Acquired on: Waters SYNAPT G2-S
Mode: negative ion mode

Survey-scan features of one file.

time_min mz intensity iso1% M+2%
6.47 413.217 3.5e3 25 -
6.47 400.999 2.8e3 15 14
6.47 309.134 9.9e2 - -
6.47 344.152 9.0e2 - -
6.47 119.049 8.8e2 - -
6.47 646.138 5.8e2 - -
6.47 507.070 5.6e2 - -
6.47 321.742 4.3e2 - -
6.47 321.805 2.9e2 - -
6.49 343.025 4.2e3 - -
6.49 215.128 3.5e3 12 -
6.49 681.051 2.2e3 24 23
6.49 688.150 1.6e3 47 -
6.49 674.135 1.3e3 37 -
6.49 379.012 1.2e3 - -
6.49 404.995 1.2e3 - -
6.49 686.137 1.1e3 39 -
6.49 389.031 1.0e3 - -
6.49 321.597 6.6e2 - -
6.49 691.185 6.1e2 - -
6.49 704.147 5.1e2 - -
6.49 179.882 4.7e2 - -
6.49 735.270 4.1e2 - -
6.49 345.020 4.1e2 - -
6.49 321.294 4.0e2 - -
6.49 649.190 3.6e2 - -
6.49 321.328 2.7e2 - -
6.51 660.120 4.9e3 35 17
6.51 690.131 1.5e3 32 18
6.51 325.043 9.5e2 - -
6.51 268.156 7.6e2 - -
6.51 470.183 7.5e2 - -
6.51 321.679 5.8e2 - -
6.51 321.671 5.4e2 - -
6.51 682.052 4.6e2 - -
6.51 297.113 4.3e2 - -
6.51 982.169 4.1e2 - -
6.51 418.225 3.9e2 - -
6.51 672.117 3.8e2 - -
6.51 321.645 3.7e2 - -
